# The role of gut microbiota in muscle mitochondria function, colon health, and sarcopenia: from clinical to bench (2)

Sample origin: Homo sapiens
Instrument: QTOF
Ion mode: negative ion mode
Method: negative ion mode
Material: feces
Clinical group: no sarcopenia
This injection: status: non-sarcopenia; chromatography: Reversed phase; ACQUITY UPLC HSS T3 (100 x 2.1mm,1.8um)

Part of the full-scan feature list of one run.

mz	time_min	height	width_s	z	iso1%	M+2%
509.287	12.11	9.4e2	4	-	-	-
156.990	12.11	7.8e2	2	-	-	-
138.019	12.11	5.8e2	3	-	-	-
255.232	12.11	5.2e2	5	-	-	-
365.030	12.12	1.0e3	2	-	-	-
86.929	12.12	4.7e2	2	-	-	-
201.957	12.13	9.2e2	2	-	-	-
254.997	12.14	4.4e2	9	-	-	-
696.983	12.14	4.0e2	5	-	-	-
599.004	12.15	9.4e2	2	-	-	-
756.992	12.15	7.4e2	3	-	-	-
363.005	12.15	3.8e2	2	-	-	-
334.975	12.16	7.5e2	8	-	-	-
361.988	12.16	7.0e2	10	-	-	-
694.960	12.16	6.3e2	3	-	-	-
412.986	12.16	5.4e2	4	-	-	-
618.975	12.16	4.2e2	4	-	-	-
832.977	12.16	4.2e2	2	-	-	-
439.236	12.16	3.7e2	2	-	-	-
676.989	12.16	3.6e2	2	-	-	-
710.937	12.16	7.2e2	3	-	-	-
129.023	12.16	4.9e2	7	-	-	-
792.941	12.16	4.7e2	3	-	-	-
930.958	12.16	3.7e2	2	-	-	-
948.932	12.16	3.5e2	2	-	-	-
336.970	12.16	2.9e2	3	-	-	-
156.982	12.17	1.0e3	7	-	-	-
174.993	12.17	8.6e2	7	-	-	-
790.943	12.17	7.5e2	4	-	-	-
568.925	12.17	6.6e2	4	-	-	-
554.946	12.17	6.2e2	4	-	-	-
866.930	12.17	5.4e2	2	-	-	-
982.900	12.17	4.3e2	2	-	-	-
586.900	12.17	4.1e2	2	-	-	-
588.892	12.17	3.4e2	3	-	-	-
368.922	12.18	9.7e2	6	-	-	-
377.966	12.18	8.8e2	10	-	-	-
414.929	12.18	8.4e2	4	-	-	-
238.969	12.18	7.7e2	6	-	-	-
386.892	12.18	6.7e2	5	-	-	-
131.973	12.18	6.5e2	6	-	-	-
396.957	12.18	6.1e2	4	-	-	-
570.920	12.18	5.0e2	3	-	-	-
634.952	12.18	4.8e2	3	-	-	-
190.984	12.18	4.5e2	5	-	-	-
428.963	12.18	4.2e2	6	-	-	-
728.909	12.18	3.7e2	3	-	-	-
263.035	12.18	3.4e2	5	-	-	-
175.963	12.19	9.6e2	6	-	-	-
474.966	12.19	9.3e2	6	-	-	-
370.918	12.19	7.2e2	7	-	-	-
413.912	12.19	7.1e2	6	-	-	-
388.888	12.19	7.0e2	6	-	-	-
381.958	12.19	5.4e2	9	-	-	-
174.016	12.19	4.7e2	7	-	-	-
177.957	12.19	4.7e2	5	-	-	-
415.907	12.19	4.3e2	6	-	-	-
652.924	12.19	3.7e2	3	-	-	-
390.884	12.19	3.4e2	2	-	-	-
270.974	12.20	9.6e2	13	-	-	-
650.930	12.20	5.2e2	3	-	-	-
239.944	12.20	4.2e2	6	-	-	-
181.072	12.20	2.7e2	3	-	-	-
212.927	12.21	9.7e2	9	-	-	-
476.962	12.21	3.9e2	5	-	-	-
176.985	12.21	7.4e2	13	-	-	-
538.994	12.21	4.6e2	6	-	-	-
350.947	12.22	5.4e2	12	-	-	-
214.924	12.22	3.0e2	4	-	-	-
204.000	12.23	9.8e2	6	-	-	-
116.973	12.23	2.7e2	2	-	-	-
107.928	12.23	2.5e2	4	-	-	-
316.978	12.24	4.6e2	8	-	-	-
352.942	12.24	4.2e2	7	-	-	-
379.961	12.25	9.2e2	9	-	-	-
221.024	12.25	3.8e2	4	-	-	-
231.978	12.26	4.5e2	9	-	-	-
352.917	12.26	9.1e2	9	-	-	-
372.885	12.26	5.8e2	11	-	-	-
127.873	12.26	4.7e2	10	-	-	-
103.977	12.26	4.7e2	9	-	-	-
370.889	12.26	4.5e2	7	-	-	-
143.991	12.26	3.0e2	4	-	-	-
276.930	12.27	6.4e2	7	-	-	-
214.896	12.27	6.1e2	10	-	-	-
213.906	12.27	5.7e2	6	-	-	-
150.938	12.27	5.5e2	7	-	-	-
186.886	12.27	5.5e2	9	-	-	-
188.882	12.27	5.4e2	10	-	-	-
190.978	12.27	5.1e2	5	-	-	-
197.963	12.27	4.1e2	5	-	-	-
395.275	12.27	2.4e2	4	-	-	-
129.870	12.28	6.3e2	7	-	-	-
255.232	12.28	4.5e2	8	-	-	-
212.902	12.29	5.4e2	8	-	-	-
215.901	12.29	4.8e2	4	-	-	-
274.917	12.30	6.3e2	10	-	-	-
148.968	12.30	5.7e2	9	-	-	-
101.002	12.30	4.0e2	9	-	-	-
240.924	12.31	9.6e2	5	-	-	-
254.949	12.31	9.3e2	8	-	-	-
242.920	12.31	3.9e2	4	-	-	-
206.974	12.31	5.7e2	4	-	-	-
178.951	12.31	4.5e2	8	-	-	-
364.938	12.31	2.9e2	3	-	-	-
170.833	12.32	6.0e2	5	-	-	-
160.936	12.32	3.2e2	2	-	-	-
243.899	12.33	8.7e2	4	-	-	-
218.876	12.33	6.3e2	3	-	-	-
147.861	12.33	4.0e2	4	-	-	-
193.855	12.33	3.9e2	2	-	-	-
159.940	12.33	3.6e2	6	-	-	-
191.858	12.34	9.9e2	5	-	-	-
177.913	12.34	9.6e2	3	-	-	-
216.880	12.34	7.9e2	4	-	-	-
179.909	12.34	4.3e2	2	-	-	-
168.834	12.34	4.2e2	4	-	-	-
245.895	12.34	3.7e2	3	-	-	-
188.857	12.35	6.0e2	8	-	-	-
157.863	12.36	4.6e2	8	-	-	-
154.869	12.36	4.4e2	8	-	-	-
250.873	12.36	3.4e2	5	-	-	-
192.849	12.36	3.3e2	4	-	-	-
166.835	12.36	9.0e2	6	-	-	-
94.981	12.36	5.2e2	3	-	-	-
101.925	12.36	5.1e2	15	-	-	-
203.798	12.36	2.9e2	3	-	-	-
955.967	12.37	7.9e2	9	-	-	-
158.847	12.37	7.6e2	20	-	-	-
92.929	12.37	6.5e2	5	-	-	-
173.886	12.37	6.2e2	3	-	-	-
146.866	12.37	5.9e2	3	-	-	-
144.869	12.37	5.8e2	2	-	-	-
182.930	12.37	4.9e2	3	-	-	-
171.889	12.38	8.0e2	3	-	-	-
170.910	12.38	6.3e2	8	-	-	-
172.882	12.38	6.1e2	15	-	-	-
196.811	12.38	4.8e2	18	-	-	-
94.925	12.38	4.1e2	2	-	-	-
163.839	12.38	3.3e2	5	-	-	-
97.931	12.39	8.4e2	14	-	-	-
198.808	12.39	6.6e2	5	-	-	-
208.825	12.39	4.3e2	6	-	-	-
253.846	12.39	4.1e2	9	-	-	-
216.854	12.40	7.4e2	8	-	-	-
243.790	12.40	5.1e2	11	-	-	-
256.846	12.40	3.5e2	4	-	-	-
161.914	12.41	3.9e2	6	-	-	-
241.793	12.41	8.5e2	12	-	-	-
115.921	12.41	6.0e2	8	-	-	-
297.732	12.41	3.5e2	4	-	-	-
218.874	12.42	4.6e2	9	-	-	-
199.851	12.42	3.4e2	7	-	-	-
257.924	12.42	3.3e2	3	-	-	-
199.902	12.43	3.0e2	2	-	-	-
197.930	12.44	5.0e2	15	-	-	-
141.017	12.45	5.6e2	13	-	-	-
217.870	12.45	4.6e2	9	-	-	-
59.015	12.45	3.8e2	9	-	-	-
214.895	12.45	3.2e2	4	-	-	-
259.816	12.46	8.2e2	10	-	-	-
201.835	12.46	3.6e2	7	-	-	-
268.953	12.46	3.1e2	9	-	-	-
141.937	12.47	3.4e2	4	-	-	-
150.938	12.47	3.0e2	7	-	-	-
179.910	12.48	3.6e2	5	-	-	-
92.929	12.49	3.3e2	9	-	-	-
201.906	12.50	4.2e2	8	-	-	-
148.968	12.50	4.1e2	12	-	-	-
173.013	12.51	3.1e2	5	-	-	-
981.017	12.52	3.2e2	5	-	-	-
216.909	12.53	3.4e2	13	-	-	-
185.875	12.55	3.1e2	10	-	-	-
223.848	12.56	9.1e2	15	-	-	-
216.881	12.56	2.9e2	3	-	-	-
127.871	12.56	5.7e2	13	-	-	-
173.886	12.56	4.6e2	8	-	-	-
184.884	12.56	3.3e2	7	-	-	-
255.860	12.56	2.8e2	3	-	-	-
170.911	12.57	3.5e2	8	-	-	-
200.905	12.57	2.8e2	5	-	-	-
119.947	12.58	4.9e2	23	-	-	-
201.904	12.60	3.3e2	4	-	-	-
161.843	12.60	2.8e2	4	-	-	-
122.894	12.60	4.7e2	12	-	-	-
181.839	12.60	3.9e2	9	-	-	-
249.977	12.61	4.2e2	7	-	-	-
226.824	12.63	3.3e2	10	-	-	-
297.732	12.63	3.0e2	11	-	-	-
179.841	12.64	9.1e2	12	-	-	-
125.874	12.64	8.0e2	13	-	-	-
514.891	12.64	3.3e2	14	-	-	-
181.937	12.65	4.1e2	13	-	-	-
200.945	12.65	3.2e2	18	-	-	-
196.885	12.67	6.9e2	12	-	-	-
336.857	12.69	6.1e2	22	-	-	-
212.902	12.69	4.1e2	8	-	-	-
238.888	12.70	7.0e2	25	-	-	-
257.924	12.70	5.3e2	24	-	-	-
115.921	12.70	4.4e2	10	-	-	-
